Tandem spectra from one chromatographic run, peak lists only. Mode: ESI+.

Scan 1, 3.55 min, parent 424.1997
'103.055': 9
'110.072': 36
'120.081': 100
'121.084': 8
'136.076': 13
'166.060': 4
'167.092': 6
'179.092': 4
'195.087': 14
'197.102': 8
'201.123': 11
'208.071': 4
'217.096': 5
'225.097': 14
'235.107': 5
'282.117': 8
'283.143': 3
'385.181': 7

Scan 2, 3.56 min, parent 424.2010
'103.055': 9
'110.072': 37
'116.071': 6
'120.082': 100
'121.084': 8
'136.076': 13
'167.091': 6
'179.091': 5
'195.087': 12
'197.102': 8
'201.123': 9
'217.096': 5
'225.098': 14
'235.107': 7
'263.101': 4
'282.119': 8
'283.141': 4
'385.183': 6

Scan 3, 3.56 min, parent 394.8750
'103.055': 18
'110.072': 92
'115.051': 14
'120.081': 100
'129.102': 26
'130.086': 14
'136.087': 28
'147.113': 16
'157.060': 14
'166.061': 20
'181.107': 41
'187.143': 16
'192.076': 36
'209.103': 83
'223.154': 30
'229.118': 15
'251.149': 15
'322.186': 15

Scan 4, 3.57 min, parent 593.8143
'110.072': 41
'120.081': 24
'129.102': 27
'136.086': 17
'166.060': 17
'181.108': 38
'192.076': 36
'203.065': 15
'209.103': 100
'223.153': 19
'230.078': 18
'251.151': 15
'260.090': 19
'307.002': 20
'322.187': 23
'343.161': 21
'551.256': 14
'593.808': 13

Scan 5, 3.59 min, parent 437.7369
'110.072': 9
'120.081': 30
'129.103': 55
'141.102': 10
'167.118': 17
'185.128': 14
'186.124': 27
'215.139': 100
'216.142': 14
'231.113': 14
'240.133': 14
'249.124': 19
'259.105': 10
'286.139': 9
'297.155': 16
'312.191': 42
'315.166': 19
'434.241': 10

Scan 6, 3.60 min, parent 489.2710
'110.070': 31
'120.081': 62
'129.103': 94
'141.103': 31
'157.097': 27
'185.094': 32
'185.129': 23
'185.164': 100
'201.121': 45
'213.160': 52
'215.138': 26
'219.149': 25
'226.115': 42
'244.129': 64
'256.127': 27
'284.123': 33
'339.676': 24
'412.216': 23

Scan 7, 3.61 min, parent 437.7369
'120.081': 32
'129.102': 54
'167.116': 15
'169.097': 8
'181.133': 10
'185.128': 17
'186.123': 26
'195.113': 8
'215.138': 100
'216.142': 12
'231.112': 12
'240.133': 12
'249.123': 17
'259.107': 8
'286.139': 9
'297.154': 17
'312.191': 33
'315.164': 17

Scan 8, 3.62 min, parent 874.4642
'129.102': 6
'186.123': 6
'215.138': 21
'297.150': 7
'312.190': 100
'313.193': 22
'412.217': 5
'413.235': 9
'462.234': 5
'534.254': 4
'535.281': 4
'545.271': 12
'546.267': 6
'563.279': 33
'642.314': 5
'660.328': 5
'872.467': 7
'874.463': 64

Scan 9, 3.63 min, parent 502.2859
'110.072': 21
'129.102': 11
'141.065': 13
'143.118': 43
'146.117': 84
'157.132': 13
'159.075': 41
'171.112': 61
'185.127': 11
'186.086': 15
'187.070': 45
'217.154': 25
'254.148': 12
'258.107': 29
'286.138': 100
'287.138': 14
'325.184': 13
'357.175': 11

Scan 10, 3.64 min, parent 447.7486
'110.072': 53
'120.081': 100
'129.101': 91
'136.076': 38
'173.129': 44
'181.098': 65
'187.144': 27
'199.179': 36
'201.123': 32
'207.112': 34
'217.130': 20
'221.126': 40
'225.098': 19
'230.147': 35
'248.159': 26
'282.145': 31
'371.207': 19
'428.248': 23

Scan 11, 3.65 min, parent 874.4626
'156.013': 6
'185.126': 6
'186.122': 6
'215.139': 16
'216.141': 7
'284.123': 11
'307.004': 10
'312.189': 100
'313.195': 12
'315.170': 6
'401.203': 7
'416.216': 6
'531.274': 9
'535.281': 7
'545.267': 8
'563.277': 18
'564.281': 7
'874.466': 50

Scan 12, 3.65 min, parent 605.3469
'110.071': 22
'120.080': 14
'159.112': 100
'171.076': 20
'173.129': 24
'185.128': 18
'187.107': 99
'189.087': 22
'201.123': 17
'231.170': 17
'252.134': 15
'256.129': 40
'270.144': 32
'288.153': 23
'339.163': 39
'357.175': 67
'358.179': 19
'456.245': 16

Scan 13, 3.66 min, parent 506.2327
'104.054': 9
'110.073': 89
'132.102': 18
'138.066': 10
'164.118': 25
'167.082': 11
'203.139': 13
'209.140': 100
'210.142': 13
'212.103': 35
'237.134': 62
'238.119': 35
'330.129': 11
'334.150': 16
'351.203': 8
'352.161': 17
'467.188': 87
'468.191': 22

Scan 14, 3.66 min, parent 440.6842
'110.072': 79
'120.081': 100
'129.102': 31
'141.103': 18
'167.116': 18
'169.097': 21
'186.091': 28
'195.112': 13
'199.107': 14
'209.102': 21
'215.138': 47
'231.113': 25
'237.131': 13
'240.137': 17
'241.128': 50
'249.121': 42
'308.172': 14
'312.194': 24

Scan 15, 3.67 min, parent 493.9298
'110.072': 100
'120.082': 68
'129.103': 19
'157.133': 14
'181.108': 14
'185.127': 17
'209.101': 37
'215.138': 85
'257.137': 27
'258.098': 17
'275.125': 20
'285.133': 23
'304.176': 13
'312.192': 14
'322.186': 35
'328.152': 13
'346.161': 16
'431.253': 15

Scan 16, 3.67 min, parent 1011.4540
'110.072': 8
'209.139': 14
'212.103': 5
'237.134': 17
'283.139': 6
'334.149': 4
'352.161': 5
'414.234': 20
'467.187': 23
'468.191': 9
'522.230': 8
'545.273': 5
'570.234': 10
'598.228': 43
'599.230': 14
'809.321': 4
'880.360': 8
'1011.455': 100

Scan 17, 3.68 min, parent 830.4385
'195.112': 6
'266.184': 5
'271.139': 4
'294.179': 19
'311.212': 4
'325.184': 4
'394.246': 5
'396.222': 5
'422.240': 16
'465.280': 4
'485.269': 4
'493.277': 6
'542.297': 4
'582.323': 100
'583.325': 30
'584.329': 7
'670.356': 8
'830.438': 16

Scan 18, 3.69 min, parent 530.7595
'103.055': 6
'110.072': 46
'118.087': 9
'120.082': 100
'121.085': 8
'183.113': 16
'195.088': 18
'197.103': 9
'201.123': 6
'212.117': 6
'217.097': 12
'225.098': 20
'228.134': 12
'229.118': 15
'235.107': 20
'263.102': 18
'264.108': 10
'282.120': 17

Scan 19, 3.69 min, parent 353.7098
'103.056': 12
'110.072': 24
'120.082': 75
'121.085': 7
'129.103': 100
'178.134': 12
'184.107': 13
'201.124': 8
'209.092': 37
'223.156': 19
'226.117': 32
'231.149': 8
'233.164': 12
'244.129': 25
'258.159': 10
'275.138': 8
'295.165': 10
'304.165': 17

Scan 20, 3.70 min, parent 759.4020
'169.133': 2
'195.113': 3
'200.102': 3
'201.087': 2
'218.114': 6
'266.185': 2
'294.180': 15
'295.183': 2
'325.186': 3
'328.164': 3
'414.234': 9
'422.238': 8
'423.240': 3
'440.248': 2
'511.287': 100
'512.290': 28
'513.292': 4
'759.403': 5

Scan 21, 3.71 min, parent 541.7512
'110.072': 20
'132.103': 12
'166.061': 15
'181.108': 21
'192.077': 25
'203.138': 14
'209.104': 100
'209.139': 9
'210.106': 10
'212.103': 33
'238.118': 26
'308.171': 23
'351.201': 9
'397.208': 9
'423.197': 10
'467.188': 11
'538.226': 42
'539.228': 13

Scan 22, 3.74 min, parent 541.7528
'110.072': 24
'132.102': 14
'166.061': 17
'181.109': 24
'192.077': 26
'203.139': 12
'209.104': 100
'209.138': 9
'210.106': 11
'212.103': 33
'237.133': 8
'238.118': 25
'283.140': 9
'308.171': 23
'423.197': 10
'467.187': 12
'538.225': 41
'539.227': 11

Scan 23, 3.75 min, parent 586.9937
'110.072': 90
'129.101': 19
'131.082': 100
'132.084': 13
'157.135': 19
'159.076': 54
'173.129': 16
'181.109': 26
'192.075': 14
'201.123': 16
'209.102': 45
'215.138': 38
'251.150': 16
'266.161': 13
'298.137': 15
'316.151': 18
'425.214': 20
'453.207': 16

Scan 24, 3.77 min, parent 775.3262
'104.053': 14
'184.108': 9
'186.087': 10
'212.103': 70
'213.104': 8
'229.128': 9
'231.058': 11
'283.138': 48
'284.139': 12
'317.180': 15
'351.202': 8
'362.099': 9
'397.208': 31
'414.234': 100
'415.236': 26
'545.271': 9
'644.230': 17
'775.324': 8

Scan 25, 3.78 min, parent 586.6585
'110.072': 92
'129.103': 24
'131.082': 100
'157.132': 22
'159.078': 63
'166.060': 15
'173.127': 21
'181.107': 24
'187.109': 32
'201.123': 20
'209.105': 42
'215.137': 49
'251.149': 22
'322.187': 18
'453.207': 15
'479.269': 18
'524.246': 16
'536.313': 15

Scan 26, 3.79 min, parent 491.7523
'110.072': 30
'120.081': 19
'138.066': 4
'141.102': 13
'169.097': 24
'178.133': 19
'187.108': 100
'188.110': 9
'206.128': 4
'223.155': 52
'224.157': 7
'231.112': 4
'251.150': 42
'252.150': 5
'298.139': 25
'299.141': 4
'419.236': 4
'445.207': 6

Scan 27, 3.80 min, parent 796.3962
'110.073': 29
'164.068': 20
'175.071': 17
'187.109': 19
'199.182': 23
'209.094': 17
'223.155': 23
'253.130': 31
'298.141': 24
'312.185': 23
'346.166': 19
'371.192': 17
'372.206': 21
'425.242': 17
'455.247': 100
'666.349': 17
'794.491': 18
'796.401': 26

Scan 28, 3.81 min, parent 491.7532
'110.072': 35
'120.082': 23
'138.066': 6
'141.102': 16
'169.097': 29
'178.134': 22
'187.108': 100
'188.110': 9
'206.128': 4
'223.155': 61
'224.157': 9
'251.150': 39
'252.152': 5
'298.139': 25
'299.141': 5
'417.211': 4
'419.238': 4
'445.206': 5

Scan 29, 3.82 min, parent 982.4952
'110.072': 7
'187.106': 7
'223.154': 21
'251.149': 33
'298.140': 17
'417.210': 8
'445.207': 16
'528.242': 14
'546.253': 24
'547.255': 9
'548.280': 9
'695.350': 8
'732.353': 32
'733.358': 12
'778.385': 7
'796.396': 21
'797.400': 10
'982.494': 100

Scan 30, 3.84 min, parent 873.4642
'216.097': 32
'258.107': 49
'286.138': 66
'287.134': 42
'329.180': 32
'357.176': 71
'371.190': 58
'404.212': 34
'442.264': 47
'454.226': 27
'470.258': 63
'553.296': 38
'571.310': 32
'668.325': 27
'685.346': 24
'756.386': 72
'856.439': 24
'873.464': 100

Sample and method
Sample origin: Homo sapiens
Mass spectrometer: maXis
Study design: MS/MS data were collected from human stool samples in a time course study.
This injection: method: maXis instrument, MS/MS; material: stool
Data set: Human Stool Study from Human Stool
